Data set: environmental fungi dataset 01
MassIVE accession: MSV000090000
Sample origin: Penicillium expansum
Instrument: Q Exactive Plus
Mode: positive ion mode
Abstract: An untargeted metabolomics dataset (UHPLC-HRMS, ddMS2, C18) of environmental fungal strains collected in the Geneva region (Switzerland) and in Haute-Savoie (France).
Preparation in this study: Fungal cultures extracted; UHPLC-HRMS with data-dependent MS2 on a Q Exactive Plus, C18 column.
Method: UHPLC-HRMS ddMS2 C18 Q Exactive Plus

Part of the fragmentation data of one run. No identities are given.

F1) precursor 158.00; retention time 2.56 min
158.0029|3 / 148.0182|3 / 139.0182|4 / 125.0027|100 / 120.0239|1
106.9923|28 / 102.0918|2 / 97.0081|50 / 78.9977|16 / 60.9872|1

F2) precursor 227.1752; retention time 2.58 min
227.1753|73 / 210.1278|10 / 199.1805|19 / 182.1541|18 / 154.1590|16
114.0917|9 / 98.0969|4 / 86.0970|100 / 72.0450|6 / 69.0706|9

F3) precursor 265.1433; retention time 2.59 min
265.1429|100 / 135.0805|46 / 131.0855|11 / 117.0702|12 / 115.0393|19
107.0860|25 / 105.0703|18 / 91.0548|20 / 87.0447|16 / 79.0549|17

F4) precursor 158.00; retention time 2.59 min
158.0028|3 / 148.0187|3 / 139.0181|4 / 125.0027|100 / 121.0081|2
111.0235|1 / 106.9923|28 / 102.0917|2 / 97.0081|50 / 78.9976|15

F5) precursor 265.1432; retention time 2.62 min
265.1430|100 / 135.0805|50 / 131.0858|10 / 117.0702|10 / 115.0393|19
107.0860|25 / 105.0703|16 / 91.0547|19 / 87.0446|20 / 79.0549|14

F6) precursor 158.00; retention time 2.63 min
158.0030|3 / 148.0185|3 / 139.0182|4 / 125.0027|100 / 111.0237|1
106.9924|30 / 102.0919|3 / 97.0081|49 / 78.9977|14 / 60.9874|1

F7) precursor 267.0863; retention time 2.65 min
267.0864|23 / 249.0758|100 / 231.0654|6 / 221.0808|3 / 203.0704|19
189.0548|2 / 119.0860|1

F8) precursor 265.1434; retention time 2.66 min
265.1434|100 / 135.0806|59 / 131.0856|12 / 117.0702|16 / 115.0394|24
107.0860|33 / 105.0704|21 / 91.0548|25 / 87.0447|24 / 79.0550|17

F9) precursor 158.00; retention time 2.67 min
158.0027|2 / 148.0186|3 / 139.0181|4 / 125.0028|100 / 111.0240|2
106.9924|28 / 97.0081|50 / 78.9977|15 / 65.8910|1 / 60.9872|1

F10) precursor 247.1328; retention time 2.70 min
247.1327|100 / 229.1222|25 / 201.1275|27 / 131.0858|20 / 119.0857|19
113.0237|46 / 105.0703|25 / 95.0861|20 / 93.0705|34 / 91.0548|24

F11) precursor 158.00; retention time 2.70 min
158.0031|2 / 148.0185|4 / 139.0182|4 / 125.0027|100 / 111.0235|1
106.9923|27 / 97.0081|47 / 78.9977|14 / 65.8893|2 / 60.9872|1

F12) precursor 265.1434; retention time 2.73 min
265.1433|100 / 135.0805|53 / 131.0858|15 / 117.0700|13 / 115.0393|22
107.0859|27 / 105.0703|20 / 91.0548|24 / 87.0447|22 / 79.0549|17

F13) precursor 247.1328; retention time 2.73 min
247.1327|100 / 229.1227|41 / 201.1277|29 / 133.1013|24 / 131.0854|26
113.0237|43 / 105.0703|25 / 93.0705|32 / 91.0548|30 / 81.0705|21

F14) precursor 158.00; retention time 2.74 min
158.0031|2 / 148.0186|3 / 139.0182|4 / 130.0080|1 / 125.0027|100
111.0237|1 / 106.9924|28 / 102.0918|2 / 97.0081|49 / 78.9977|15

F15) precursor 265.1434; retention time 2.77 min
265.1432|100 / 135.0805|49 / 117.0701|15 / 115.0393|31 / 107.0859|32
105.0704|20 / 93.0705|20 / 91.0548|25 / 87.0447|29 / 79.0549|16

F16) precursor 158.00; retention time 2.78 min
158.0029|3 / 148.0187|2 / 139.0181|4 / 125.0027|100 / 111.0237|2
106.9924|27 / 102.0918|2 / 97.0081|50 / 78.9977|16 / 60.9873|2

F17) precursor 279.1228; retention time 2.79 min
279.1228|11 / 261.1122|100 / 243.1015|11 / 228.0776|2 / 217.0856|6
202.0629|3 / 167.0337|4 / 149.0234|48 / 65.8907|7 / 57.0707|4

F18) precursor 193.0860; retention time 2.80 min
193.0859|100 / 175.0754|93 / 165.0910|12 / 160.0519|15 / 147.0805|69
129.0700|19 / 123.0443|14 / 119.0858|18 / 105.0703|12 / 91.0548|15

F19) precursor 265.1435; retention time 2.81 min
265.1433|100 / 135.0806|49 / 117.0701|16 / 115.0393|23 / 107.0860|35
105.0704|20 / 93.0705|15 / 91.0549|29 / 87.0446|23 / 79.0548|16

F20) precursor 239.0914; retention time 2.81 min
239.0903|9 / 221.0806|9 / 193.0860|100 / 175.0755|56 / 165.0909|8
160.0518|8 / 147.0806|33 / 137.0597|11 / 119.0858|11 / 91.0547|9

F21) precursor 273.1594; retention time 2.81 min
273.1606|13 / 256.1331|100 / 217.0973|34 / 196.1121|32 / 188.0707|19
171.0917|20 / 156.0812|17 / 154.0652|12 / 144.0810|19 / 130.0652|12

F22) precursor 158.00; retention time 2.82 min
158.0030|2 / 148.0186|3 / 139.0182|4 / 125.0027|100 / 121.0078|1
111.0239|1 / 106.9924|28 / 97.0081|51 / 78.9977|16 / 60.9872|2

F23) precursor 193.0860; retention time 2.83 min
193.0860|99 / 175.0754|100 / 165.0910|11 / 160.0518|14 / 147.0805|69
129.0700|18 / 123.0443|15 / 119.0858|16 / 105.0704|11 / 91.0548|13

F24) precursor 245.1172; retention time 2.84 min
245.1177|95 / 199.1115|16 / 177.0545|19 / 165.0547|100 / 119.0494|37
113.0237|15 / 95.0497|21 / 93.0705|52 / 91.0548|47 / 79.0550|22

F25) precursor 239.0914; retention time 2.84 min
239.0908|22 / 221.0809|59 / 193.0860|100 / 175.0754|58 / 165.0908|9
160.0515|10 / 147.0805|37 / 119.0857|12 / 105.0704|9 / 91.0544|10

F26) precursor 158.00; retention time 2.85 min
158.0027|3 / 148.0186|3 / 139.0182|4 / 125.0027|100 / 121.0079|1
111.0236|1 / 106.9924|29 / 102.0917|1 / 97.0081|48 / 78.9977|16

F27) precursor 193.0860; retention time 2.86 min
193.0859|97 / 175.0754|100 / 165.0911|12 / 160.0519|16 / 147.0805|68
129.0700|18 / 123.0442|15 / 119.0858|17 / 105.0703|11 / 91.0548|15

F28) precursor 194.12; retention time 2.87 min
194.1176|100 / 176.0791|16 / 170.9729|5 / 148.0838|10 / 141.9705|2
137.0597|2 / 135.0441|56 / 130.0735|3 / 107.0495|14 / 58.0660|14

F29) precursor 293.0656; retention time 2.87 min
293.0665|65 / 275.0549|100 / 249.0762|51 / 247.0596|36 / 145.0646|38
115.0544|36 / 95.0497|62 / 91.0548|74 / 69.0706|47 / 67.0550|45

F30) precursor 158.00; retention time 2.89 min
158.0030|3 / 148.0184|3 / 139.0182|4 / 125.0028|100 / 121.0077|1
111.0238|2 / 106.9924|29 / 102.0918|2 / 97.0081|48 / 78.9977|14

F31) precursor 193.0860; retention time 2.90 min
193.0861|100 / 175.0755|95 / 165.0912|13 / 160.0520|13 / 149.0235|15
147.0806|65 / 129.0701|19 / 123.0445|12 / 119.0859|20 / 91.0548|17

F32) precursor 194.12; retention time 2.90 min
194.1176|100 / 176.0792|6 / 170.9730|5 / 148.0838|5 / 141.9703|2
137.0596|2 / 135.0442|51 / 107.0497|14 / 82.9339|2 / 58.0660|15

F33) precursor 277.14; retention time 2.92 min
277.1412|100 / 235.0602|1 / 193.0724|1 / 97.0290|1 / 90.0799|1
69.0706|12 / 69.0342|1 / 67.8798|1

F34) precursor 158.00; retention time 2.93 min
158.0032|2 / 148.0185|3 / 139.0182|5 / 125.0028|100 / 121.0078|1
111.0238|1 / 106.9924|28 / 97.0081|49 / 78.9977|14 / 60.9875|1

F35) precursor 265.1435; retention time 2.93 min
265.1441|100 / 247.1331|38 / 219.1381|36 / 135.0806|41 / 115.0392|42
107.0859|51 / 91.0547|29 / 87.0446|38 / 81.0707|31 / 69.0344|35

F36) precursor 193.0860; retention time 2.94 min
193.0860|100 / 175.0755|95 / 165.0908|12 / 160.0517|16 / 147.0805|72
129.0699|20 / 123.0442|14 / 119.0857|22 / 105.0701|16 / 91.0548|20

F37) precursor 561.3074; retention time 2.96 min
561.3097|100 / 365.2028|11 / 321.1452|27 / 241.1716|4 / 239.1546|7
231.1143|8 / 224.1443|9 / 159.0915|26 / 144.0818|9 / 130.0657|11

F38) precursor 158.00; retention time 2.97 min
158.0031|2 / 148.0185|3 / 139.0183|4 / 130.0078|2 / 125.0028|100
120.0237|2 / 111.0233|2 / 106.9924|28 / 97.0081|49 / 78.9978|15

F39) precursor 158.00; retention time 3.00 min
158.0030|2 / 148.0186|3 / 139.0181|4 / 130.0080|1 / 125.0028|100
121.0077|1 / 106.9924|28 / 97.0081|48 / 78.9977|14 / 60.9872|2

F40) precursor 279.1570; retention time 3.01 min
279.1571|100 / 261.1115|7 / 167.0344|2 / 149.0235|48 / 121.0283|1
95.0498|4 / 71.0862|1 / 67.0549|2 / 67.0198|3 / 57.0707|4

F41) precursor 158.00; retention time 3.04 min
158.0029|3 / 148.0188|4 / 139.0184|4 / 125.0029|100 / 111.0236|1
106.9925|29 / 102.0920|1 / 97.0083|49 / 78.9978|16 / 60.9874|2

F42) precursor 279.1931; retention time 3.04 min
279.1939|100 / 261.1466|13 / 261.1131|27 / 167.0347|7 / 149.0237|93
121.0286|3 / 95.0499|10 / 71.0863|3 / 67.0551|7 / 57.0709|10

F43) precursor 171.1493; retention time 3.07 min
171.1495|100 / 148.0187|6 / 144.9658|5 / 126.9558|5 / 97.0081|4
89.0716|58 / 83.0863|17 / 72.0452|57 / 69.0707|4 / 55.0552|11

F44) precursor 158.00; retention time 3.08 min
158.0032|3 / 148.0188|3 / 139.0182|5 / 130.0082|2 / 125.0029|100
106.9925|30 / 102.0921|2 / 97.0082|50 / 78.9978|15 / 65.8881|2

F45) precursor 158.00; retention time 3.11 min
158.0026|3 / 148.0186|3 / 139.0182|5 / 125.0028|100 / 111.0237|2
106.9925|30 / 97.0082|51 / 78.9978|15 / 65.8892|2 / 60.9872|1

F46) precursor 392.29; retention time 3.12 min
324.1366|13 / 323.1333|5 / 194.0763|9 / 193.0720|8 / 168.0374|8
167.0343|13 / 150.0270|50 / 149.0236|100 / 71.0864|19 / 57.0708|14

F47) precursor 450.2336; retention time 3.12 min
450.2339|35 / 433.2072|100 / 389.1805|10 / 217.1073|15 / 173.0815|14
155.0704|79 / 113.0601|8 / 111.0445|21 / 83.0499|22 / 55.0552|10

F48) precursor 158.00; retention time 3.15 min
158.0029|3 / 148.0185|3 / 139.0183|4 / 125.0028|100 / 111.0240|2
106.9924|29 / 102.0920|2 / 97.0082|54 / 78.9978|15 / 60.9872|2

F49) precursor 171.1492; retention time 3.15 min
171.1493|100 / 148.0186|8 / 126.9556|5 / 97.0081|6 / 89.0716|61
83.0862|18 / 72.0452|57 / 69.0705|4 / 65.8884|7 / 55.0551|11

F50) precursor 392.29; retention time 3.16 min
324.1367|8 / 280.1637|5 / 194.0753|9 / 193.0719|6 / 168.0377|7
167.0332|14 / 150.0269|47 / 149.0235|100 / 71.0863|21 / 57.0709|11

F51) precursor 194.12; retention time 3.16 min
194.1177|100 / 170.9725|4 / 149.0600|1 / 142.9782|2 / 141.9706|2
137.0595|2 / 135.0442|48 / 107.0496|12 / 82.9341|1 / 58.0660|14

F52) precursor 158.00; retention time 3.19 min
158.0032|3 / 148.0186|3 / 139.0184|4 / 130.0083|2 / 125.0028|100
111.0238|1 / 106.9924|28 / 97.0081|50 / 78.9977|15 / 60.9876|1

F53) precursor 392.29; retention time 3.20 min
324.1376|5 / 168.0379|6 / 167.0340|16 / 150.0269|50 / 149.0235|100
113.1329|3 / 72.0896|3 / 71.0864|16 / 67.0933|4 / 57.0707|8

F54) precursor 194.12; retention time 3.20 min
194.1177|100 / 170.9732|5 / 149.0596|3 / 141.9704|2 / 137.0600|2
135.0443|51 / 107.0498|12 / 82.9339|2 / 67.0221|2 / 58.0660|14

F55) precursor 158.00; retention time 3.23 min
158.0028|2 / 148.0184|3 / 139.0182|4 / 125.0027|100 / 111.0235|2
106.9923|26 / 102.0917|2 / 97.0080|47 / 78.9977|13 / 60.9875|1

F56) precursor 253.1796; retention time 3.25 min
253.1799|19 / 235.1692|21 / 207.1745|25 / 189.1634|6 / 179.1066|100
137.0962|7 / 123.1170|9 / 109.1015|8 / 95.0860|8 / 81.0705|7

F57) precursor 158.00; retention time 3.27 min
158.0031|2 / 148.0186|4 / 139.0181|4 / 125.0027|100 / 111.0238|2
106.9924|29 / 102.0918|8 / 97.0081|50 / 78.9977|15 / 57.0707|4

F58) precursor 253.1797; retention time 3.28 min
253.1798|19 / 235.1693|20 / 207.1745|23 / 189.1637|6 / 179.1068|100
137.0963|7 / 123.1171|9 / 109.1016|8 / 95.0862|7 / 81.0706|8

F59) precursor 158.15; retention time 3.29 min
148.0185|3 / 139.0182|4 / 125.0028|100 / 121.0077|2 / 120.0242|2
106.9924|28 / 102.0919|32 / 97.0082|51 / 78.9977|16 / 57.0708|10

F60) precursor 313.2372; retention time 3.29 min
277.2161|75 / 165.1275|100 / 151.1121|37 / 147.1170|80 / 99.0808|44
93.0704|32 / 91.0550|31 / 81.0705|71 / 71.0862|36 / 67.0550|50

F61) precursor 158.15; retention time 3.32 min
148.0185|3 / 139.0185|3 / 125.0029|100 / 120.0238|2 / 111.0236|2
106.9924|29 / 102.0919|20 / 97.0082|54 / 78.9978|16 / 57.0708|6

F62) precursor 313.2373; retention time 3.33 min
277.2163|84 / 259.2055|33 / 165.1276|100 / 151.1117|39 / 147.1170|89
105.0706|34 / 99.0810|36 / 95.0862|38 / 81.0706|80 / 67.0551|47

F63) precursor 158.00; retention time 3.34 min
158.0027|3 / 148.0185|3 / 139.0184|4 / 125.0028|100 / 121.0074|1
106.9924|28 / 102.0919|11 / 97.0082|50 / 78.9977|16 / 57.0708|3

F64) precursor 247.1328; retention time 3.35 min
229.1221|22 / 201.1275|100 / 173.1324|36 / 145.1011|16 / 131.0860|23
121.0651|60 / 105.0704|18 / 93.0705|27 / 91.0548|30 / 81.0707|28

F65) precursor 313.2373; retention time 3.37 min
277.2163|89 / 165.1275|100 / 151.1119|37 / 147.1170|89 / 121.1016|32
105.0704|37 / 99.0811|46 / 95.0862|44 / 81.0706|87 / 67.0550|40

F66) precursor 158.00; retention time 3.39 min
158.0029|2 / 148.0187|3 / 139.0180|4 / 125.0028|100 / 120.0238|2
106.9924|29 / 102.0919|7 / 97.0082|50 / 78.9977|16 / 57.0708|2

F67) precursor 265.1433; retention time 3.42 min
265.1436|100 / 135.0806|61 / 131.0858|13 / 117.0703|13 / 115.0394|21
107.0860|34 / 105.0704|16 / 91.0548|24 / 87.0447|20 / 79.0550|15

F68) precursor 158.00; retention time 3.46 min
158.0032|2 / 148.0186|4 / 139.0183|4 / 130.0080|2 / 125.0028|100
106.9924|28 / 102.0919|4 / 97.0082|48 / 78.9977|14 / 60.9873|2

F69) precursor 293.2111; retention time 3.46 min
275.2007|100 / 225.0397|42 / 197.0444|52 / 169.0497|40 / 149.0961|35
121.1014|83 / 97.0654|41 / 93.0705|43 / 91.0548|70 / 79.0549|52

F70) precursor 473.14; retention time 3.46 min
473.1446|100 / 429.1190|20 / 385.0922|23 / 359.0756|6 / 341.0645|8
193.0497|22 / 175.0396|5 / 149.0235|72 / 121.0288|7 / 65.0394|4

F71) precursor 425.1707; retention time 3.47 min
425.1752|4 / 288.1232|49 / 260.1283|41 / 191.0705|11 / 163.0754|18
149.0597|5 / 131.0494|9 / 121.0652|9 / 103.0551|2 / 70.0660|100

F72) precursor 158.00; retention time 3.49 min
158.0028|2 / 148.0186|4 / 139.0183|5 / 130.0081|2 / 125.0028|100
111.0240|2 / 106.9925|29 / 102.0919|4 / 97.0082|50 / 78.9977|16

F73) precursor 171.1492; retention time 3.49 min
171.1494|100 / 148.0186|7 / 144.9663|4 / 126.9561|5 / 97.0082|6
89.0716|61 / 83.0863|17 / 72.0452|62 / 69.0707|5 / 55.0551|10

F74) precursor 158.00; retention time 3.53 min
158.0028|2 / 148.0187|3 / 139.0182|4 / 130.0083|2 / 125.0028|100
121.0078|2 / 106.9924|28 / 102.0918|4 / 97.0082|51 / 78.9978|17

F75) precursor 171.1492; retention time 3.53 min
171.1493|100 / 148.0186|8 / 126.9557|5 / 97.0084|7 / 89.0716|63
83.0862|17 / 72.0452|57 / 69.0706|7 / 65.9621|6 / 55.0551|13

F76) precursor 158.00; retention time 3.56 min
158.0029|3 / 148.0186|4 / 139.0183|4 / 130.0081|1 / 125.0028|100
106.9925|28 / 102.0919|2 / 97.0082|49 / 78.9978|15 / 60.9872|1

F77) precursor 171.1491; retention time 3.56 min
171.1494|100 / 148.0183|8 / 130.0080|5 / 126.9554|6 / 97.0082|6
89.0716|66 / 83.0863|16 / 72.0452|60 / 69.0706|5 / 55.0551|11

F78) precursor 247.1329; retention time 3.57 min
247.1331|49 / 229.1224|25 / 201.1278|19 / 135.0806|98 / 107.0861|100
105.0704|29 / 93.0705|25 / 91.0549|63 / 79.0550|52 / 69.0343|27

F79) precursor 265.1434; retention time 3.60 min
265.1436|100 / 135.0806|57 / 131.0858|11 / 117.0702|14 / 115.0393|21
107.0860|34 / 105.0703|13 / 91.0548|21 / 87.0447|21 / 79.0549|16

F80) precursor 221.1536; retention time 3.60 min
221.1537|51 / 203.1432|28 / 161.1326|100 / 147.0805|17 / 133.1012|21
119.0858|47 / 105.0704|72 / 93.0705|16 / 91.0546|37 / 79.0549|18

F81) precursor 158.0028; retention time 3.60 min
158.0030|3 / 148.0187|4 / 139.0183|4 / 125.0028|100 / 106.9924|28
102.0919|3 / 97.0081|49 / 84.0897|2 / 78.9977|15 / 60.9873|2

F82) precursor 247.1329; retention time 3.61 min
247.1329|39 / 229.1225|25 / 135.0806|100 / 117.0703|20 / 107.0860|97
105.0704|28 / 93.0705|23 / 91.0548|59 / 79.0550|50 / 69.0343|26

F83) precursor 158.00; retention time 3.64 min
158.0029|3 / 148.0186|3 / 139.0182|5 / 125.0028|100 / 106.9924|28
102.0919|4 / 97.0082|51 / 84.0895|3 / 78.9978|14 / 60.9876|2

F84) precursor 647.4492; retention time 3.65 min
629.4180|3 / 353.2163|2 / 335.2195|100 / 317.2092|12 / 308.2230|2
186.1688|2 / 148.1311|2 / 93.0551|2 / 58.9723|2

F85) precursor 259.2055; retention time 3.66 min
259.2058|100 / 241.1951|29 / 161.1326|30 / 147.1169|11 / 145.1013|21
119.0858|11 / 105.0704|26 / 91.0548|16 / 81.0706|11 / 67.0550|12

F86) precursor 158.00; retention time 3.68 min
158.0029|2 / 148.0188|4 / 139.0184|4 / 125.0029|100 / 111.0238|2
106.9925|30 / 102.0919|3 / 97.0082|48 / 78.9978|14 / 57.0708|2

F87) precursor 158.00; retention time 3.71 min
158.0026|2 / 148.0184|4 / 139.0182|4 / 125.0028|100 / 121.0078|2
106.9924|26 / 102.0918|3 / 97.0082|48 / 78.9978|15 / 60.9872|2

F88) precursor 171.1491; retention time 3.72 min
171.1494|100 / 148.0187|7 / 144.9660|4 / 126.9557|4 / 97.0082|6
89.0716|64 / 83.0862|18 / 72.0452|62 / 69.0706|4 / 55.0551|10

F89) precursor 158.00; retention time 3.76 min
158.0030|3 / 148.0185|4 / 139.0182|4 / 130.0080|2 / 125.0028|100
120.0240|2 / 106.9924|26 / 102.0919|3 / 97.0082|47 / 78.9978|14

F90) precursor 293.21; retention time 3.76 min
293.2104|100 / 275.2009|56 / 177.1275|96 / 161.0963|31 / 151.1120|86
121.1015|41 / 99.0810|45 / 93.0705|32 / 79.0550|33 / 71.0863|52

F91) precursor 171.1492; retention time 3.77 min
171.1493|100 / 148.0181|9 / 144.9663|4 / 126.9556|4 / 97.0082|6
89.0716|56 / 83.0863|14 / 72.0452|54 / 69.0706|4 / 55.0551|10

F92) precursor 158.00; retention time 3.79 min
158.0030|2 / 148.0186|4 / 139.0183|5 / 125.0028|100 / 121.0076|2
106.9924|28 / 102.0919|3 / 97.0081|52 / 78.9977|16 / 60.9875|1

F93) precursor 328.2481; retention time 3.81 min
328.2486|100 / 205.1953|11 / 156.1387|13 / 139.1117|9 / 121.1015|14
114.1282|51 / 93.0704|9 / 79.0549|9 / 69.0707|12 / 60.0453|11

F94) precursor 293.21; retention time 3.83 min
293.2115|46 / 275.2007|100 / 229.1951|23 / 163.1118|53 / 121.1015|62
107.0496|45 / 93.0705|36 / 91.0548|24 / 79.0550|42 / 69.0707|26

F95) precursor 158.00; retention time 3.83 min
158.0030|3 / 148.0188|3 / 139.0184|5 / 125.0028|100 / 111.0237|2
106.9925|28 / 102.0919|3 / 97.0082|49 / 78.9978|15 / 60.9872|2

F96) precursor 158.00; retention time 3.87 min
158.0030|3 / 148.0186|3 / 139.0185|4 / 130.0083|2 / 125.0028|100
106.9924|27 / 102.0917|2 / 97.0081|49 / 78.9977|13 / 60.9872|2

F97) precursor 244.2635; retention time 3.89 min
244.2636|100 / 85.1018|3 / 71.0863|7 / 62.0609|13 / 57.0708|10

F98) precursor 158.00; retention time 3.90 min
158.0029|3 / 148.0188|4 / 139.0181|4 / 130.0081|2 / 125.0028|100
120.0239|2 / 106.9924|29 / 102.0919|3 / 97.0082|49 / 78.9977|16

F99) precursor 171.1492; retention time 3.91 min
171.1494|100 / 148.0187|8 / 144.9664|4 / 126.9556|4 / 97.0082|6
89.0716|60 / 83.0863|15 / 72.0452|54 / 69.0706|3 / 55.0551|10

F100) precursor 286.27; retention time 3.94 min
286.2743|91 / 268.2637|100 / 265.1490|1 / 104.0710|3 / 100.0762|8
86.0608|34 / 85.1018|3 / 71.0862|6 / 58.0659|7 / 57.0708|12

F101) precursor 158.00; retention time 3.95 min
158.0033|3 / 148.0185|4 / 139.0183|4 / 130.0083|2 / 125.0028|100
111.0237|2 / 106.9924|30 / 102.0919|3 / 97.0082|51 / 78.9978|16

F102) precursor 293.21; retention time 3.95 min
293.2106|82 / 275.2006|100 / 163.1122|33 / 121.1016|40 / 95.0497|40
93.0705|26 / 91.0549|25 / 81.0706|29 / 79.0550|28 / 67.0551|28

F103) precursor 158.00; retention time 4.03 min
158.0030|3 / 148.0187|4 / 139.0184|5 / 130.0079|2 / 125.0028|100
106.9924|27 / 102.0920|3 / 97.0082|50 / 84.0895|3 / 78.9978|15

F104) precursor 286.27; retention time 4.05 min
286.2741|74 / 268.2635|100 / 100.0763|17 / 86.0607|16 / 72.0814|1
71.0864|3 / 70.0658|3 / 58.0661|6 / 57.0708|5 / 56.0503|1

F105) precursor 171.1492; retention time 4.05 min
171.1492|100 / 148.0183|4 / 126.9554|3 / 97.0081|6 / 93.0578|3
89.0716|57 / 83.0862|14 / 72.0451|51 / 69.0705|3 / 55.0551|10

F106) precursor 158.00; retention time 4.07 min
158.0031|3 / 148.0185|4 / 139.0184|4 / 125.0028|100 / 121.0079|1
111.0236|1 / 106.9924|28 / 102.0919|2 / 97.0081|51 / 78.9977|14

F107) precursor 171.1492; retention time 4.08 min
171.1494|100 / 148.0186|6 / 144.9663|3 / 126.9557|3 / 97.0081|6
89.0716|58 / 83.0862|16 / 72.0452|60 / 69.0706|3 / 55.0552|11

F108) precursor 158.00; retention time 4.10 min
158.0032|3 / 148.0188|4 / 139.0182|5 / 125.0028|100 / 106.9924|28
102.0917|3 / 97.0082|48 / 78.9977|14 / 60.9875|2 / 57.0708|2

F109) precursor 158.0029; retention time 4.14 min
158.0028|2 / 148.0185|4 / 139.0182|4 / 130.0082|2 / 125.0028|100
111.0238|2 / 106.9924|29 / 102.0920|3 / 97.0082|49 / 78.9977|17

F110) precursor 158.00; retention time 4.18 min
158.0031|3 / 148.0186|4 / 139.0187|3 / 130.0081|2 / 125.0028|100
120.0239|2 / 106.9924|31 / 102.0918|3 / 97.0082|52 / 78.9978|15

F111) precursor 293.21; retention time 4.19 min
293.2112|61 / 275.2009|100 / 163.1113|30 / 149.0961|52 / 123.0809|38
97.0653|57 / 93.0705|32 / 81.0707|42 / 69.0707|27 / 67.0550|35

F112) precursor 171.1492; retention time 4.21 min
171.1492|100 / 148.0187|6 / 144.9658|2 / 97.0083|5 / 89.0715|59
88.9530|2 / 83.0862|15 / 72.0451|58 / 69.0705|4 / 55.0551|11

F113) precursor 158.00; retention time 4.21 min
158.0030|3 / 148.0184|4 / 139.0183|4 / 130.0085|2 / 125.0028|100
106.9924|28 / 102.0918|3 / 97.0082|49 / 78.9978|14 / 60.9875|2

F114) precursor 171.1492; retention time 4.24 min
171.1493|100 / 148.0187|5 / 130.0082|1 / 97.0083|6 / 94.0611|2
89.0716|58 / 83.0862|17 / 72.0452|56 / 69.0706|3 / 55.0551|9

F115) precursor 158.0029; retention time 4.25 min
158.0033|2 / 148.0186|4 / 139.0182|4 / 130.0078|2 / 125.0028|100
121.0079|1 / 106.9924|27 / 102.0917|3 / 97.0082|50 / 78.9977|14

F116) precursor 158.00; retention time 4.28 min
158.0034|2 / 148.0187|4 / 139.0184|4 / 130.0080|2 / 125.0028|100
121.0080|2 / 106.9924|25 / 102.0918|4 / 97.0082|54 / 78.9977|16

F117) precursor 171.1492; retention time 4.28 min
171.1493|100 / 148.0184|7 / 126.9556|3 / 97.0079|4 / 94.0613|3
89.0716|60 / 83.0863|14 / 72.0452|55 / 69.0705|1 / 55.0551|11

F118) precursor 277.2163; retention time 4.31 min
277.2162|100 / 121.1017|14 / 107.0860|13 / 105.0705|11 / 95.0861|13
93.0705|24 / 91.0548|12 / 81.0706|19 / 79.0550|19 / 67.0551|20
